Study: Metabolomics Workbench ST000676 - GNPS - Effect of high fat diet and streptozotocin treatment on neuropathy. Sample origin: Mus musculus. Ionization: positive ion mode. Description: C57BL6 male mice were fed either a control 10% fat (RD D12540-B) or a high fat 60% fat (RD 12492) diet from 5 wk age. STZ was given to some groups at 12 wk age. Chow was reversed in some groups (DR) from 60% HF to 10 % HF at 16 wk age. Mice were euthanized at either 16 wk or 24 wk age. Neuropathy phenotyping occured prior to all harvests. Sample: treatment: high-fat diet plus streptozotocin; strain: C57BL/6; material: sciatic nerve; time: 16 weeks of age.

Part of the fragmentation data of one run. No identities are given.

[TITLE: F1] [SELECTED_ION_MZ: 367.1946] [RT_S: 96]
MZ         norm. int.
88.1118    999
89.1156    355
335.2503   77
350.2517   50
350.3068   124
367.1960   818

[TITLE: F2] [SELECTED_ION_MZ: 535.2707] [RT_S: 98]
MZ         norm. int.
59.0620    109
104.1066   9
256.9678   6
435.1646   14
475.2179   12
476.2245   33
476.2597   6
477.2232   7
535.2709   999

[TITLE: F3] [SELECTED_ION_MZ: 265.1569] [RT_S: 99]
MZ         norm. int.
84.9950    33
91.0549    88
100.0739   36
104.9921   27
115.0564   25
116.0586   25
121.0285   61
129.0662   64
131.0838   274
133.0661   33
145.0180   37
149.0231   614
159.0781   571
163.0157   93
205.0822   52
205.0912   26
247.1392   37
265.1599   999

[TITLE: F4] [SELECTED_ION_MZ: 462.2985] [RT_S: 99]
MZ         norm. int.
247.2391   13
290.2831   132
308.2940   128
388.2609   28
389.1264   10
444.2838   145
445.1887   61
462.2970   999

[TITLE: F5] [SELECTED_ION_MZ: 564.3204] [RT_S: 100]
MZ         norm. int.
88.1124    269
119.0877   15
133.0660   31
183.0492   14
229.0055   18
252.2217   22
379.0987   24
397.2141   15
413.1908   40
435.1732   41
477.2243   45
491.1703   29
504.2489   21
506.2535   33
547.2113   14
547.2643   120
547.3404   21
562.5347   14
564.3192   999

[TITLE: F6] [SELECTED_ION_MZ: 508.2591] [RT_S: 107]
MZ         norm. int.
183.0390   40
229.0006   190
230.2463   301
367.2831   999
435.1678   379
491.2290   318

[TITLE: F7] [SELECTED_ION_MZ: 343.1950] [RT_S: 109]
MZ         norm. int.
59.0623    37
88.1137    19
127.0863   17
163.0775   22
205.0540   29
230.2479   53
240.2269   16
301.1390   82
301.1639   17
302.1447   381
308.2637   27
343.1939   999

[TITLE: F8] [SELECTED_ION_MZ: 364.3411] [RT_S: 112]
MZ         norm. int.
83.0927    5
86.1037    40
88.1132    5
89.0550    5
133.0837   26
151.0961   118
156.1355   43
195.1241   72
196.1175   24
241.2121   27
251.0419   23
251.0542   27
252.0537   88
304.2190   40
319.2912   31
329.2604   104
347.1781   16
347.1926   21
347.2294   21
364.3393   999

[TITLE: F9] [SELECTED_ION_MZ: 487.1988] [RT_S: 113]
MZ         norm. int.
59.0613    10
157.0619   8
209.0812   19
219.0527   113
301.1447   6
353.1218   9
353.1342   27
364.3135   9
426.2696   34
444.2746   27
470.2496   11
487.1995   999

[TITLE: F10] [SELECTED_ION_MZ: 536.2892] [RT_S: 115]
MZ         norm. int.
183.0411   61
229.0011   230
379.1114   48
435.1689   999
491.2310   290
536.2899   320

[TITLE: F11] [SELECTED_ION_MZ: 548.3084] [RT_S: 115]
MZ         norm. int.
119.0855   61
162.9546   14
184.0726   27
263.1272   19
397.2010   22
489.2381   144
531.2725   319
548.3118   999

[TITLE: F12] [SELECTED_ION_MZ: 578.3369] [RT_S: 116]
MZ         norm. int.
88.1122    196
282.2778   44
300.2918   31
321.2129   13
435.1712   62
457.2019   298
475.2172   22
491.2369   19
517.1617   25
518.2540   272
533.2949   16
578.3350   999

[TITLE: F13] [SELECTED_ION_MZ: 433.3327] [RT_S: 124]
MZ         norm. int.
119.0835   44
147.0205   75
147.1176   99
215.1443   62
223.0502   104
244.9998   149
271.2086   85
279.1162   120
321.0279   371
335.1766   133
377.0887   999
416.2140   165
433.3282   66

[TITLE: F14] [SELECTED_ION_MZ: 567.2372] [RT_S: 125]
MZ         norm. int.
59.0637    140
509.1930   29
509.3668   39
526.2377   20
526.2548   22
549.3406   20
567.2368   999

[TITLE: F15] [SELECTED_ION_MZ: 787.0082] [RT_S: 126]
MZ         norm. int.
473.2512   77
473.2706   189
510.3360   45
510.3651   106
511.3589   90
532.3386   999
533.3391   139
787.0023   215

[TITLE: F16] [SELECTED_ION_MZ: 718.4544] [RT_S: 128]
MZ         norm. int.
230.2467   852
504.3051   51
505.3089   46
603.5333   108
718.4520   999

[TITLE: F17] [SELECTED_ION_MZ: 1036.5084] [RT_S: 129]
MZ         norm. int.
397.2018   52
506.3590   54
531.2732   999
548.3005   523
1036.5098  589

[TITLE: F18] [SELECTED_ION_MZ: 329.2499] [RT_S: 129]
MZ         norm. int.
59.0602    44
71.0868    43
77.0114    45
98.9840    999
174.9925   428
176.9796   51
176.9890   150
211.1258   56
250.9977   245
252.9946   377
294.2552   88
297.1613   121
312.2907   68

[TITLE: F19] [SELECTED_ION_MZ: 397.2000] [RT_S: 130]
MZ         norm. int.
119.0849   472
133.0638   50
135.0785   39
197.1280   23
199.1101   20
207.1011   25
263.1280   148
270.2311   37
287.2372   25
288.2401   45
296.1973   54
352.3185   26
380.2840   82
380.2978   32
397.1999   999

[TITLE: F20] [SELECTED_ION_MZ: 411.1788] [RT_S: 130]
MZ         norm. int.
105.0662   39
133.0642   826
135.0812   52
221.1348   50
277.1058   83
296.1808   241
304.6873   78
304.7137   49
310.1606   113
411.1802   999

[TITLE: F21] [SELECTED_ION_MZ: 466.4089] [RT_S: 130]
MZ         norm. int.
173.0206   31
239.1467   146
292.2968   274
293.3004   161
294.3062   629
310.2961   52
310.3121   119
311.3130   85
312.3181   397
391.2691   33
392.2827   94
421.3470   36
423.2919   79
446.2962   66
448.3107   599
464.8326   57
466.4092   999

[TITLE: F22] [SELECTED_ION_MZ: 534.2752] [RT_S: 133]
MZ         norm. int.
119.0862   74
120.0886   47
244.9988   35
321.0296   42
377.0877   155
433.1531   814
475.2661   71
489.2126   43
534.2766   999

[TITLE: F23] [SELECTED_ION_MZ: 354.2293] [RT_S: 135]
MZ         norm. int.
295.1947   999
296.1949   72
313.2018   48
336.2143   50
354.2319   430

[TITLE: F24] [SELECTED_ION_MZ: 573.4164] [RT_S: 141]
MZ         norm. int.
261.0438   21
295.1294   24
453.1831   445
471.2013   22
513.1185   41
513.1425   19
513.1630   33
513.2061   18
513.2626   23
573.4133   999

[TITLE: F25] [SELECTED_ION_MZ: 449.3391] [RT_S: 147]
MZ         norm. int.
59.0629    292
149.0239   14
324.3360   37
345.2373   13
357.3393   13
389.3193   18
391.3451   14
431.3404   14
449.3411   999

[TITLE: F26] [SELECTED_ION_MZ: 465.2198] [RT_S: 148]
MZ         norm. int.
119.0866   51
197.0717   54
220.1262   309
223.1480   225
225.0657   52
235.1483   999
237.1624   264
281.1077   85
293.3047   209
311.3124   129
313.1373   42
331.1458   924
447.3011   124

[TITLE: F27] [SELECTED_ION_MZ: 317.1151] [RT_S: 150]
MZ         norm. int.
230.2491   44
256.9650   100
257.2583   35
258.2779   368
259.2810   651
299.1952   37
317.1157   999

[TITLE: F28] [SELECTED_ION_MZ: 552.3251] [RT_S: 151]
MZ         norm. int.
88.1125    188
119.0830   8
184.0734   29
237.1701   19
258.2803   8
331.1471   31
354.0128   18
428.9760   20
476.2240   29
496.3317   16
552.3223   999

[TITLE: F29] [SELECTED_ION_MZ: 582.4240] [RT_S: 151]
MZ         norm. int.
184.0720   88
506.3553   63
520.2756   42
524.3713   999
526.1761   41

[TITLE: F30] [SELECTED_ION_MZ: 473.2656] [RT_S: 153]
MZ         norm. int.
59.0627    142
293.2296   29
295.1924   28
315.2314   25
413.3406   25
431.3274   13
473.2671   999

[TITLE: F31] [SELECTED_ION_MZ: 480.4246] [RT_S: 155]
MZ         norm. int.
89.1118    10
133.0825   11
167.9905   28
239.1519   143
281.0463   22
339.2895   249
379.3543   13
435.3793   31
439.3254   18
462.3139   18
463.3769   14
480.4277   999

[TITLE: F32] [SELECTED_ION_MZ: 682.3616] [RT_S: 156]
MZ         norm. int.
525.1793   24
581.2425   110
637.3052   231
682.3645   999

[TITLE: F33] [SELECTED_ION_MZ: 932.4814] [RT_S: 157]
MZ         norm. int.
581.2416   107
637.3044   999
654.3318   513
932.4867   168

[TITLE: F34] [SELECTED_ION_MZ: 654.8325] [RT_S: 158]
MZ         norm. int.
337.0232   59
393.0854   56
525.1790   184
581.2418   609
582.2457   135
637.3037   999
638.3099   481

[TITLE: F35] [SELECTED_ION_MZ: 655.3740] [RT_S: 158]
MZ         norm. int.
525.1792   47
526.1830   93
581.2426   111
582.2450   293
637.3050   86
638.3072   999

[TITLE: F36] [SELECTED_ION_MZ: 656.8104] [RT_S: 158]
MZ         norm. int.
525.1775   50
527.1859   78
581.2412   191
582.2438   93
583.2479   361
637.3048   570
638.3152   53
639.3104   999
640.3157   97
654.3298   99
656.8039   235

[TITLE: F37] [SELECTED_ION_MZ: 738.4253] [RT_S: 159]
MZ         norm. int.
102.0913   25
102.1280   200
525.1747   20
581.2432   90
637.3032   243
659.2810   13
738.4161   999

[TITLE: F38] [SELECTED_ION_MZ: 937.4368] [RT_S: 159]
MZ         norm. int.
301.1390   344
659.2857   906
937.4358   999

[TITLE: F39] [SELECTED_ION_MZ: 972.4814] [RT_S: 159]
MZ         norm. int.
581.2424   118
637.3032   999
638.3045   81
654.3300   404
972.4769   339

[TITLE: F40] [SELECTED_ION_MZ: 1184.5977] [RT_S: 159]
MZ         norm. int.
397.1993   49
531.2716   999
548.2969   167
637.3023   46
1184.5964  602
